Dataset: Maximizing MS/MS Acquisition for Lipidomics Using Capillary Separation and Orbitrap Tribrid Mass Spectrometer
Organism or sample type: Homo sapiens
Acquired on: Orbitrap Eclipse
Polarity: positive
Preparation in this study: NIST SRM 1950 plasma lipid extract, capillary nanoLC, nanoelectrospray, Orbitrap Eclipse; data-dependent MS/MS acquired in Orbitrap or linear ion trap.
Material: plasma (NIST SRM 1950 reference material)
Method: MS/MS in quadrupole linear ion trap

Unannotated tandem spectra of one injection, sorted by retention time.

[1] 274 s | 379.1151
56.9610  287 / 82.9460  105 / 97.0500  190 / 98.9830  109 / 106.8870  204 / 114.9000  106 / 137.0241  98 / 143.1100  389 / 151.0670  215 / 156.0420  188 / 158.8890  87 / 163.9330  121 / 184.9941  214 / 191.1820  90 / 192.8650  132 / 198.9611  202 / 199.9910  114 / 202.1321  222 / 215.9770  288 / 220.8211  92 / 232.1561  613 / 237.1850  101 / 241.0660  86 / 250.0940  999 / 259.8150  93 / 263.1230  95 / 293.2841  109 / 307.0530  97 / 310.9361  301 / 312.9920  88 / 315.9340  141 / 319.0061  249 / 323.3790  87 / 342.7610  131 / 343.8540  103 / 361.1580  201

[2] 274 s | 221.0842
72.9621  140 / 74.9921  56 / 90.9881  143 / 93.0191  102 / 95.0550  36 / 106.9940  37 / 121.0171  39 / 149.0240  999 / 177.0381  73 / 204.9510  38 / 209.0380  65

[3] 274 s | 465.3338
73.9631  246 / 84.1120  427 / 88.1010  165 / 110.9990  226 / 121.0690  172 / 122.9850  427 / 166.0110  400 / 173.1540  168 / 181.0571  564 / 184.0470  751 / 207.1930  288 / 208.1990  296 / 215.2170  162 / 216.9701  185 / 221.1790  236 / 224.0460  443 / 225.0580  176 / 239.2100  160 / 252.7400  163 / 328.9201  562 / 345.2030  171 / 354.9930  320 / 356.9430  161 / 360.7510  175 / 362.0211  210 / 363.7720  194 / 364.4450  307 / 368.9280  255 / 374.9910  207 / 384.9370  180 / 385.2580  999 / 393.8650  172 / 410.8580  224 / 432.2960  252 / 434.1110  185 / 435.2890  467

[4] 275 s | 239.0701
55.0100  83 / 56.9960  338 / 58.9800  83 / 68.9751  99 / 71.0341  80 / 72.9710  340 / 80.9710  103 / 83.0460  119 / 85.0100  72 / 88.9831  471 / 91.0500  888 / 95.0210  231 / 97.0731  65 / 105.0410  358 / 107.0990  69 / 109.0150  111 / 112.9970  57 / 118.9150  145 / 121.1221  50 / 123.1070  257 / 124.9850  113 / 133.0260  125 / 137.0880  103 / 138.9721  50 / 147.1420  52 / 148.9041  99 / 151.0880  81 / 161.0251  88 / 162.9900  99 / 164.9960  109 / 168.9881  53 / 179.0190  125 / 183.0490  86 / 196.8470  81 / 197.1900  57 / 221.0140  999

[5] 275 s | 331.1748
54.9240  47 / 57.0400  62 / 71.0040  40 / 90.9700  112 / 91.9820  75 / 99.0110  999 / 107.9231  338 / 121.0671  42 / 135.1290  32 / 137.0381  31 / 139.0910  33 / 149.1021  62 / 150.0090  57 / 175.1410  44 / 176.8460  39 / 203.0770  36 / 224.0640  61 / 228.9680  32 / 237.9740  77 / 248.8190  32 / 271.1000  55 / 313.2270  54

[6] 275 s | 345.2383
56.9560  61 / 99.0980  35 / 159.0520  54 / 162.0441  42 / 168.9421  50 / 202.9830  59 / 204.0470  368 / 222.0730  999 / 227.1480  48 / 244.8720  44 / 245.3011  52 / 327.2880  88

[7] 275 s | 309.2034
58.9341  999 / 80.9940  39 / 123.0640  93 / 201.9371  33 / 273.2120  32

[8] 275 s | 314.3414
54.8991  408 / 56.9880  75 / 81.0270  242 / 91.0151  999 / 92.0350  600 / 99.0370  69 / 149.0621  401 / 150.0060  293 / 225.1351  509

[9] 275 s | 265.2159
44.9750  75 / 56.9680  440 / 58.0060  115 / 58.9941  106 / 62.0230  155 / 67.0010  118 / 69.0070  132 / 81.0031  232 / 84.0360  206 / 85.0351  185 / 93.0820  112 / 97.0531  75 / 98.9940  245 / 100.0180  84 / 102.0790  999 / 107.1031  79 / 121.0820  105 / 123.1011  401 / 134.9250  215 / 145.0051  456 / 146.1040  105 / 146.9010  109 / 148.9940  200 / 158.9691  389 / 165.1090  92 / 177.1241  156 / 193.1650  146 / 202.0850  299 / 205.1210  108 / 207.1240  118 / 215.1981  102 / 219.1961  134 / 228.2840  90 / 229.0871  106 / 246.0090  143 / 247.0840  160

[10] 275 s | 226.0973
54.9131  999 / 56.9810  38 / 69.0661  39 / 72.9290  190 / 83.0370  469 / 85.0000  148 / 90.9700  234 / 121.1080  41 / 123.0700  40 / 209.1110  58

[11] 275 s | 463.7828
73.0180  204 / 102.0190  432 / 182.9791  147 / 201.7870  192 / 217.2740  311 / 224.9041  125 / 226.0920  224 / 228.0841  202 / 245.0290  158 / 261.9790  133 / 272.2201  148 / 284.3040  276 / 306.9340  147 / 307.7220  370 / 334.7550  999 / 342.9071  327 / 344.1371  579 / 346.8480  239 / 350.7320  156 / 357.7170  310 / 359.7900  310 / 360.9180  271 / 361.2531  243 / 361.7461  587 / 362.1530  441 / 368.8360  126 / 372.4550  130 / 383.1310  141 / 396.6870  342 / 397.0600  188 / 415.7260  155 / 430.1100  150 / 431.8061  187 / 432.2360  357 / 442.5390  212 / 447.8621  173

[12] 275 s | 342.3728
54.9300  155 / 56.8910  638 / 68.9790  118 / 71.0480  238 / 73.0090  333 / 73.9810  186 / 81.0881  208 / 83.0311  183 / 85.0110  262 / 85.9730  105 / 91.0120  208 / 91.8940  132 / 99.0520  999 / 99.9180  473 / 111.0621  140 / 112.9430  78 / 153.9800  80 / 175.0030  58 / 178.1110  68 / 197.9811  62 / 202.1740  159 / 203.0660  87 / 207.1070  59 / 207.8201  84 / 225.1670  66 / 241.1000  97 / 246.2820  63 / 257.9440  63 / 271.2511  152 / 274.0790  72 / 279.1650  194 / 283.8740  65 / 300.0121  97 / 306.2020  104 / 324.2621  94 / 326.0360  222
